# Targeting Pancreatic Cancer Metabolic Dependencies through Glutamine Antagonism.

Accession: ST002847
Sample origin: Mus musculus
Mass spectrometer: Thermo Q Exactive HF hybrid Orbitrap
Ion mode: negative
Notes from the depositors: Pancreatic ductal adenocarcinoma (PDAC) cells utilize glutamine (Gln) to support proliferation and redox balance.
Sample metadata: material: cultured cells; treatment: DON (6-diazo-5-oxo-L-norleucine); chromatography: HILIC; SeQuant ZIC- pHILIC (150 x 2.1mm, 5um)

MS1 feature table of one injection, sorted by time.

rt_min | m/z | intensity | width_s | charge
15.98 | 121.9950 | 3.8e4 | 5 | -
15.98 | 122.0174 | 3.4e4 | 14 | -
15.98 | 413.0245 | 3.0e4 | 13 | -
16.00 | 294.9926 | 1.6e5 | 40 | 1
16.00 | 94.9625 | 7.8e4 | 19 | -
16.00 | 96.9509 | 6.5e4 | 20 | -
16.00 | 78.9452 | 4.7e4 | 20 | -
16.00 | 372.9694 | 4.2e4 | 36 | -
16.00 | 314.9046 | 3.3e4 | 66 | -
16.00 | 78.0662 | 3.0e4 | 8 | -
16.00 | 174.9037 | 2.8e4 | 26 | -
16.03 | 121.9755 | 3.6e4 | 4 | -
16.03 | 136.8619 | 3.3e4 | 25 | -
16.03 | 78.0892 | 3.1e4 | 7 | -
16.05 | 354.0425 | 6.5e4 | 17 | -
16.05 | 272.0880 | 5.6e4 | 25 | -
16.05 | 78.0665 | 3.2e4 | 7 | -
16.05 | 175.9452 | 2.8e4 | 29 | -
16.07 | 198.9170 | 8.0e4 | 84 | -
16.07 | 121.9968 | 4.7e4 | 7 | -
16.07 | 91.0051 | 4.5e4 | 20 | -
16.09 | 78.0886 | 3.2e4 | 13 | -
16.09 | 230.5287 | 3.0e4 | 20 | -
16.11 | 87.0075 | 1.1e5 | 13 | -
16.14 | 80.9640 | 1.1e5 | 16 | -
16.14 | 111.0287 | 4.2e4 | 24 | -
16.14 | 121.9936 | 3.9e4 | 5 | -
16.14 | 336.8865 | 3.9e4 | 65 | -
16.14 | 121.9715 | 3.1e4 | 5 | -
16.14 | 78.0880 | 3.0e4 | 9 | -
16.16 | 638.0283 | 7.2e4 | 22 | 1
16.16 | 118.9503 | 5.4e4 | 92 | -
16.16 | 169.0974 | 4.2e4 | 36 | -
16.16 | 96.9421 | 2.9e4 | 5 | -
16.18 | 318.5104 | 3.3e4 | 22 | -
16.20 | 376.0987 | 3.9e4 | 14 | -
16.20 | 121.9719 | 3.2e4 | 5 | -
16.20 | 78.0655 | 3.0e4 | 8 | -
16.22 | 89.0415 | 8.8e4 | 22 | -
16.22 | 422.0862 | 5.7e4 | 15 | -
16.24 | 203.8335 | 1.2e5 | 263 | -
16.24 | 190.9695 | 1.1e5 | 7 | -
16.24 | 94.9962 | 8.4e4 | 20 | -
16.24 | 96.9856 | 6.1e4 | 22 | -
16.24 | 96.9764 | 5.4e4 | 10 | -
16.24 | 91.0366 | 4.5e4 | 22 | -
16.27 | 235.9124 | 4.6e4 | 86 | -
16.27 | 121.9947 | 4.3e4 | 19 | -
16.27 | 78.0663 | 3.2e4 | 5 | -
16.29 | 94.9629 | 7.8e4 | 6 | -
16.29 | 78.9454 | 4.0e4 | 11 | -
16.29 | 238.9094 | 3.8e4 | 67 | -
16.29 | 110.9867 | 3.6e4 | 8 | -
16.29 | 78.0889 | 3.5e4 | 8 | -
16.31 | 114.9350 | 2.0e5 | 108 | -
16.31 | 308.0566 | 7.7e4 | 124 | -
16.31 | 294.8797 | 5.9e4 | 86 | -
16.31 | 121.9978 | 4.5e4 | 8 | -
16.31 | 304.0601 | 4.3e4 | 15 | -
16.31 | 121.9746 | 3.1e4 | 7 | -
16.31 | 78.0784 | 3.0e4 | 8 | -
16.33 | 216.9276 | 1.1e5 | 92 | -
16.33 | 96.9509 | 5.5e4 | 16 | -
16.33 | 179.0553 | 4.8e4 | 21 | -
16.33 | 162.9592 | 4.5e4 | 32 | -
16.36 | 94.9624 | 7.6e4 | 19 | -
16.36 | 276.8944 | 4.5e4 | 77 | -
16.36 | 154.9643 | 3.5e4 | 15 | -
16.36 | 122.0159 | 2.9e4 | 12 | -
16.36 | 236.9095 | 2.8e4 | 89 | -
16.38 | 419.0871 | 5.4e4 | 37 | -
16.38 | 293.9963 | 3.3e4 | 40 | -
16.40 | 256.8948 | 2.9e4 | 188 | -
16.40 | 78.0762 | 2.7e4 | 9 | -
16.42 | 117.0181 | 1.1e5 | 11 | -
16.42 | 126.9037 | 9.2e4 | 52 | -
16.42 | 196.9280 | 6.5e4 | 199 | -
16.42 | 175.9459 | 2.7e4 | 49 | -
16.44 | 312.8903 | 2.0e5 | 85 | -
16.44 | 87.0075 | 7.4e4 | 20 | -
16.44 | 370.0195 | 3.5e4 | 20 | -
16.44 | 78.0888 | 2.7e4 | 5 | -
16.49 | 190.9721 | 1.6e5 | 9 | -
16.49 | 191.0647 | 4.3e4 | 7 | -
16.49 | 122.0162 | 3.0e4 | 16 | -
16.49 | 169.0973 | 2.8e4 | 25 | -
16.49 | 121.9703 | 2.7e4 | 9 | -
16.51 | 80.9640 | 1.0e5 | 13 | -
16.51 | 94.9965 | 8.0e4 | 12 | -
16.51 | 158.9430 | 7.0e4 | 49 | -
16.51 | 78.0872 | 3.1e4 | 5 | -
16.51 | 78.0754 | 2.8e4 | 10 | -
16.53 | 78.9706 | 3.8e4 | 13 | -
16.55 | 134.8642 | 1.0e5 | 28 | -
16.57 | 191.0677 | 1.8e5 | 32 | -
16.57 | 390.1142 | 9.7e4 | 14 | -
16.57 | 96.9860 | 4.8e4 | 29 | -
16.57 | 91.0369 | 4.0e4 | 32 | -
16.57 | 147.0292 | 3.0e4 | 101 | -
16.60 | 121.9950 | 3.4e4 | 5 | -
